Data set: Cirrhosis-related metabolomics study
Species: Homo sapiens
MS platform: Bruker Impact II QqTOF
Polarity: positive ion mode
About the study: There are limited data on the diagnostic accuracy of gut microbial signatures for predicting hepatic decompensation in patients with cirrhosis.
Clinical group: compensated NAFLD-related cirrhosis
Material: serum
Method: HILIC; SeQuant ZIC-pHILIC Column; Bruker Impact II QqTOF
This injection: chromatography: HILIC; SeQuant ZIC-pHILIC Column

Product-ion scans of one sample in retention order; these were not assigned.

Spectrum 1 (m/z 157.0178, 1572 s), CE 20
- 98.976, 999

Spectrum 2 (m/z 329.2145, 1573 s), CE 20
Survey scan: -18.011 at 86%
- 329.214, 999

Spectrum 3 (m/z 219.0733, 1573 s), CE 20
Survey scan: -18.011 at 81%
- 98.975, 999
- 116.985, 587

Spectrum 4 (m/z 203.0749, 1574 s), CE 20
- 101.009, 999
- 119.019, 877

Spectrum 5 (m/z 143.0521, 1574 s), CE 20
- 83.021, 999

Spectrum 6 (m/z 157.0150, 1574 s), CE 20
- 98.975, 999

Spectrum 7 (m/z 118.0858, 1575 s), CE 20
- 118.086, 999

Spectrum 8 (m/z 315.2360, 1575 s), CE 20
- 315.233, 999

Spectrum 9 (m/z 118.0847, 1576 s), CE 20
- 118.086, 999

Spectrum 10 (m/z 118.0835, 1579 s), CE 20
- 118.085, 999

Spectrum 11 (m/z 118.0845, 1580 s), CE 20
- 118.084, 999

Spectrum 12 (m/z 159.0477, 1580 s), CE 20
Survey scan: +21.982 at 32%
- 98.976, 999

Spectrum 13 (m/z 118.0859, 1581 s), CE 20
- 118.086, 999

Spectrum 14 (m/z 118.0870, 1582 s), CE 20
- 118.085, 999

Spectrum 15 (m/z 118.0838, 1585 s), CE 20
- 118.085, 999

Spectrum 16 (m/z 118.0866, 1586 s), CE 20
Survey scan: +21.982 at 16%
- 118.085, 999

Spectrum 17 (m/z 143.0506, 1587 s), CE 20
- 83.021, 999

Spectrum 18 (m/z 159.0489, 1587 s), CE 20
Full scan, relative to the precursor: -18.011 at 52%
- 98.975, 999

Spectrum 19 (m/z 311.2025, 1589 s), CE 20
- 311.202, 999

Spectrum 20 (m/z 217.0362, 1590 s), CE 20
- 98.975, 999
- 116.986, 247

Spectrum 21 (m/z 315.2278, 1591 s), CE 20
- 315.232, 999

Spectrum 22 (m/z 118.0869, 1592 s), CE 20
- 118.085, 999

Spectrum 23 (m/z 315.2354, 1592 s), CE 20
- 193.120, 514
- 315.231, 999

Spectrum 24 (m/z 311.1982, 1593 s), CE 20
- 311.199, 999

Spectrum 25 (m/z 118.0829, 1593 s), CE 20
- 118.085, 999

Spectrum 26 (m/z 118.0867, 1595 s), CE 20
- 118.086, 999

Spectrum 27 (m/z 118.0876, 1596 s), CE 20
- 118.084, 999

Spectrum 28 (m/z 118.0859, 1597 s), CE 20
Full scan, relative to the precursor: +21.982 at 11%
- 118.085, 999

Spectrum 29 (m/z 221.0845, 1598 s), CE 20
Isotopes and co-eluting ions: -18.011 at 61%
- 98.975, 999

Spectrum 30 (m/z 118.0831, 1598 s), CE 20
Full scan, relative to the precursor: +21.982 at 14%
- 118.085, 999

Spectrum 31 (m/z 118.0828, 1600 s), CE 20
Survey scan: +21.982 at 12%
- 118.086, 999

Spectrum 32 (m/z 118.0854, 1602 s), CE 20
- 118.085, 999

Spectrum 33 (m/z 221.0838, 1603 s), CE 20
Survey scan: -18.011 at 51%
- 98.975, 999

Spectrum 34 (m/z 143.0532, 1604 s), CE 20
- 83.021, 999

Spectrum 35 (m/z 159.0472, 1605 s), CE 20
- 98.975, 999
- 116.986, 841

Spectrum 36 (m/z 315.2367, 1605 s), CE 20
- 315.232, 999

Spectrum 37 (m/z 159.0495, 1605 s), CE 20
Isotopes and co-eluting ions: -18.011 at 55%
- 98.974, 999

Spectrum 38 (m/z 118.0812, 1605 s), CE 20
- 118.085, 999

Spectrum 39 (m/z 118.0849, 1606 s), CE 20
- 118.086, 999

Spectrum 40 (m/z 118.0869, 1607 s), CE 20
- 118.085, 999

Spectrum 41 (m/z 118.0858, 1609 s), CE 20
- 118.085, 999

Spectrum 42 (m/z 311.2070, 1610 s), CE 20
- 311.199, 999

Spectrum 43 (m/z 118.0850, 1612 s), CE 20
- 118.085, 999

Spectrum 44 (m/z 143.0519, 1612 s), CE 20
- 83.022, 999

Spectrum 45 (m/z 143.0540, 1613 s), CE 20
- 83.022, 999

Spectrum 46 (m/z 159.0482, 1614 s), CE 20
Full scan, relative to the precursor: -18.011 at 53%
- 98.975, 999
- 116.986, 695

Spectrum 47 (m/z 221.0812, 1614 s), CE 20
- 98.975, 999

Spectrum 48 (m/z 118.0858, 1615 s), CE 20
- 118.086, 999

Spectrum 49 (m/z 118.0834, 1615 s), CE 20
- 118.085, 999

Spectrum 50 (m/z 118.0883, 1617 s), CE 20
- 118.085, 999

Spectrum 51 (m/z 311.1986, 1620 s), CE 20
- 311.197, 999

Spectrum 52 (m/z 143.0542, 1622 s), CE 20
- 83.021, 999

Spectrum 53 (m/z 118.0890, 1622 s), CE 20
- 118.085, 999

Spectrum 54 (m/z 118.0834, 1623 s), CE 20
- 118.085, 999

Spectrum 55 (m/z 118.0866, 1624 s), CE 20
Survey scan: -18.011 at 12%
- 118.085, 999

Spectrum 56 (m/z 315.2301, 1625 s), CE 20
- 315.232, 999

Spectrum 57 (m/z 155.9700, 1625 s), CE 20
- 98.975, 999

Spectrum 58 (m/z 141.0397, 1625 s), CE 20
- 83.021, 999

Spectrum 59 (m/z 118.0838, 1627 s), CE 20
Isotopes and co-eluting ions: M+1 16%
- 118.086, 999

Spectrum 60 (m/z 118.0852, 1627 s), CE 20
- 118.085, 999
